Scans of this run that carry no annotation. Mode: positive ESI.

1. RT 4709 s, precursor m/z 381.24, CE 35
189.073 (30), 249.234 (91), 253.208 (48), 253.856 (54), 263.288 (79), 305.970 (44), 307.159 (91), 321.239 (42), 363.168 (999), 371.951 (79)

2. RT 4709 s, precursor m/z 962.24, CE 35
534.007 (999)

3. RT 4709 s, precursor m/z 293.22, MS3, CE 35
122.993 (151), 183.182 (68), 185.239 (90), 193.243 (105), 197.206 (98), 211.061 (64), 233.293 (118), 235.226 (128), 247.330 (118), 249.045 (373), 251.169 (65), 257.234 (275), 265.138 (122), 275.256 (999)

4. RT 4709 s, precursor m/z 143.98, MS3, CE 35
125.994 (999)

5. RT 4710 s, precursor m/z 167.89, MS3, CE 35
63.120 (177), 107.899 (152), 109.985 (975), 121.727 (105), 125.965 (999), 138.115 (234), 140.244 (131), 149.910 (538)

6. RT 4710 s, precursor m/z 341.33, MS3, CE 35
134.910 (31), 137.017 (44), 241.178 (160), 247.204 (72), 285.002 (45), 305.395 (34), 323.379 (999)

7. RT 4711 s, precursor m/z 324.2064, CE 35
268.138 (999)

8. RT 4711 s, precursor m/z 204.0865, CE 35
95.983 (102), 113.946 (606), 126.015 (411), 127.110 (57), 138.030 (232), 144.028 (982), 150.039 (99), 156.092 (159), 162.111 (56), 167.935 (999), 186.006 (370), 186.912 (37)

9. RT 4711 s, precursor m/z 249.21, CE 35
116.877 (175), 135.163 (34), 173.042 (999), 174.868 (118), 189.068 (73), 201.092 (41), 203.157 (39), 221.066 (42), 231.095 (262)

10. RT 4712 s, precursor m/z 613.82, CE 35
208.098 (194), 396.754 (137), 452.340 (148), 461.314 (329), 469.386 (184), 492.777 (221), 493.386 (150), 509.263 (160), 553.735 (252), 558.519 (170), 566.118 (421), 579.397 (197), 595.275 (752), 596.316 (999)

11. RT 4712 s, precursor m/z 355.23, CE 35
225.126 (40), 255.151 (31), 313.727 (251), 319.110 (43), 337.296 (999)

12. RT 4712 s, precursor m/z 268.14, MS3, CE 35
212.061 (999), 252.128 (57)

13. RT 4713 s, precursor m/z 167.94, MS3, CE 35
80.769 (34), 83.925 (33), 97.751 (34), 108.903 (38), 109.952 (699), 121.965 (62), 123.989 (34), 125.895 (999), 127.016 (56), 138.010 (214), 150.011 (610)

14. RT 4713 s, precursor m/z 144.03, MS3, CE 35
97.987 (49), 125.911 (999)

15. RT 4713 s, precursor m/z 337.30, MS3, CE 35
120.878 (113), 141.127 (98), 166.990 (538), 183.023 (182), 194.970 (179), 210.156 (177), 229.586 (303), 237.301 (154), 247.349 (113), 251.165 (108), 261.364 (504), 291.430 (163), 309.436 (132), 319.400 (999)

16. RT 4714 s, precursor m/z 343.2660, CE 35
307.358 (35), 325.275 (999)

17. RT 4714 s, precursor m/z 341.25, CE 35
247.189 (44), 323.370 (999)

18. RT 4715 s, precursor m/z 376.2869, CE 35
151.116 (74), 169.884 (110), 183.836 (92), 234.064 (79), 303.348 (76), 327.271 (698), 335.307 (81), 341.208 (663), 342.126 (107), 345.175 (162), 349.375 (177), 358.239 (999), 359.214 (668), 361.908 (209)

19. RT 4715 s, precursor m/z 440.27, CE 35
171.085 (125), 344.871 (160), 353.403 (130), 354.433 (164), 367.116 (163), 377.747 (170), 385.750 (237), 393.403 (140), 397.437 (134), 399.271 (141), 404.392 (250), 421.478 (527), 422.352 (999), 423.194 (401)

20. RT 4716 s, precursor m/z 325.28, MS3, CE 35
129.058 (71), 137.058 (94), 142.973 (82), 157.067 (61), 161.131 (105), 165.091 (64), 169.009 (70), 183.118 (100), 187.155 (65), 229.061 (145), 237.157 (71), 241.141 (60), 247.173 (298), 307.277 (999)

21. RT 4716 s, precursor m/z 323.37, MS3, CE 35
82.181 (114), 143.034 (220), 153.168 (74), 168.864 (146), 191.052 (113), 203.268 (182), 207.236 (151), 211.201 (83), 223.342 (199), 241.151 (89), 264.996 (96), 279.633 (55), 281.249 (271), 305.248 (999)

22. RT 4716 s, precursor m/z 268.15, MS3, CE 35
212.072 (999), 252.251 (62)

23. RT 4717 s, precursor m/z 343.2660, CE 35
307.374 (31), 325.256 (999)

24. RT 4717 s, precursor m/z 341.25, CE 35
247.219 (39), 323.295 (999)

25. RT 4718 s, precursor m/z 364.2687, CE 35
152.841 (173), 157.063 (117), 203.148 (179), 235.278 (276), 297.190 (351), 305.277 (153), 315.028 (423), 318.991 (144), 323.274 (119), 327.972 (125), 328.781 (261), 346.184 (999), 347.036 (167), 355.334 (173)

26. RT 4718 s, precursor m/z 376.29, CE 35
235.257 (108), 274.156 (267), 309.096 (108), 318.120 (214), 321.268 (119), 327.263 (223), 333.313 (167), 341.216 (332), 352.935 (99), 357.946 (167), 359.078 (999)

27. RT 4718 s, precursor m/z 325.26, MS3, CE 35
128.971 (89), 142.828 (63), 171.149 (144), 172.931 (86), 183.226 (134), 185.092 (213), 207.219 (62), 211.263 (56), 215.032 (74), 225.200 (117), 237.280 (62), 247.270 (545), 289.303 (74), 307.307 (999)

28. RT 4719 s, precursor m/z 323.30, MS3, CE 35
92.984 (241), 100.862 (130), 120.968 (283), 166.970 (201), 169.102 (326), 171.199 (252), 189.396 (176), 217.348 (113), 233.157 (159), 241.454 (141), 247.265 (744), 255.224 (137), 287.276 (351), 305.326 (999)

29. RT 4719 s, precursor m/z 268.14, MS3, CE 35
212.041 (999), 252.134 (69)

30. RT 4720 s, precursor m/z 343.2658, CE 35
307.292 (48), 325.262 (999)

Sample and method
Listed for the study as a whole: food metagenome, blank sample
Acquired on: LTQ-FT (Thermo Fisher Scientific)
Sample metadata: food: Lactic acid bacteria beverages; organism: food metagenome
Data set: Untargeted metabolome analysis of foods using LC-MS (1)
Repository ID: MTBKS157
